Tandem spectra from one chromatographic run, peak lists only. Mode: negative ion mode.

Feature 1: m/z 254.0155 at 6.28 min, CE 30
strong (>30%): 61.9870

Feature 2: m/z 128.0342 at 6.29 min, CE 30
strong (>30%): 128.0342
weak (<5%): 82.0283 57.2516 62.8562

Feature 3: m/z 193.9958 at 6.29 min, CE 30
strong (>30%): 79.9561
medium (5-30%): 106.9799 80.9639

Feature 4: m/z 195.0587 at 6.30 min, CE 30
strong (>30%): 79.9561
medium (5-30%): 106.9798 80.9556

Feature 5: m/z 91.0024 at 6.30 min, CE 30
strong (>30%): 62.2868 64.0823 62.2998 58.2666

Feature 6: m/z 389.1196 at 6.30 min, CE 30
strong (>30%): 194.0487

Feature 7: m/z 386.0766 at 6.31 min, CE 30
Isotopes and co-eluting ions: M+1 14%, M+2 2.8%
strong (>30%): 194.0487

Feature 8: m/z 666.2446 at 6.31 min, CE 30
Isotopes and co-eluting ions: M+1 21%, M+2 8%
strong (>30%): 194.0487

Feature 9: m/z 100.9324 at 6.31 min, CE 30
strong (>30%): 100.9324
weak (<5%): 73.0281 55.0011 59.0127 67.0440 90.9537

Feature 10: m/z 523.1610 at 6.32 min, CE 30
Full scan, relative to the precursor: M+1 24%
strong (>30%): 194.0487

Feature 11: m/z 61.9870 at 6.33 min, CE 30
strong (>30%): 61.9870

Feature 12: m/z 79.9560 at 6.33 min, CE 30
strong (>30%): 79.9561
weak (<5%): 63.4264 74.8425

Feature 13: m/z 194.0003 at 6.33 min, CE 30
strong (>30%): 79.9561
medium (5-30%): 106.9800 80.9638

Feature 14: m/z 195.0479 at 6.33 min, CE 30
strong (>30%): 195.0517
medium (5-30%): 79.9561
weak (<5%): 106.9797 80.9556 80.9638

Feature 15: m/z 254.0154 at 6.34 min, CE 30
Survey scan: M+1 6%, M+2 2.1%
strong (>30%): 61.9870

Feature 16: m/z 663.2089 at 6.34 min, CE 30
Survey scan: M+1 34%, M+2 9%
strong (>30%): 194.0487

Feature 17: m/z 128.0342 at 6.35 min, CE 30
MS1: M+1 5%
strong (>30%): 128.0343
weak (<5%): 82.0285 87.1027 103.0293 64.8836 82.9488

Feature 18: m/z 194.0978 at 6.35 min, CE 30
strong (>30%): 79.9561
medium (5-30%): 106.9797 80.9638

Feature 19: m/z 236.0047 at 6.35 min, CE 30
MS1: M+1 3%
strong (>30%): 61.9870
medium (5-30%): 142.9977

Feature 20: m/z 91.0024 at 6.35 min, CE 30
strong (>30%): 57.8670

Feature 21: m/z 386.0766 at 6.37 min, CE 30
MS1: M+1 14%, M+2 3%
strong (>30%): 194.0488

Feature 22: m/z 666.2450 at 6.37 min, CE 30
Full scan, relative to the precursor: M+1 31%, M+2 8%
strong (>30%): 194.0488

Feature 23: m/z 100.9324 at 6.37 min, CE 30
strong (>30%): 100.9324
medium (5-30%): 73.0283
weak (<5%): 59.0124

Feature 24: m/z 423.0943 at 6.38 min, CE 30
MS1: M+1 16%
strong (>30%): 194.0488
medium (5-30%): 142.0249 185.0311 228.0374 140.0092
weak (<5%): 97.0031

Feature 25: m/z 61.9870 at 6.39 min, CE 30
strong (>30%): 61.9870

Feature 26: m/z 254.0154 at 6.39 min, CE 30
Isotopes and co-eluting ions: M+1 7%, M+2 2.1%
strong (>30%): 61.9870

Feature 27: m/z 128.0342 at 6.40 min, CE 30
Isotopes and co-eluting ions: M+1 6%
strong (>30%): 128.0342
weak (<5%): 82.0283 119.0000 93.9904

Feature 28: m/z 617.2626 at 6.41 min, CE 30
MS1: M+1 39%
strong (>30%): 573.2725 450.2037 120.0808
medium (5-30%): 122.0601 388.2040 555.2612 287.1402 432.1929 267.1510 266.1429 265.1339 451.2113 376.2046 420.1953 406.2155 164.0714 285.1257 255.1133 267.1147 311.1413
weak (<5%): 152.0711 243.1506

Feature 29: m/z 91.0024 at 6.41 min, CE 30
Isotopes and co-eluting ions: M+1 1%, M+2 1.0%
strong (>30%): 77.4993 77.0966

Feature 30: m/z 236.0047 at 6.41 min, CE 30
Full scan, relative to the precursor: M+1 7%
strong (>30%): 61.9870
medium (5-30%): 142.9976

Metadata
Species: Arabidopsis thaliana
Mass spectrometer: Thermo Q Exactive HF hybrid Orbitrap
Material: plant tissue
Method: HILIC amide, negative mode
Title: Arabidopsis Nit1 knockout metabolomics
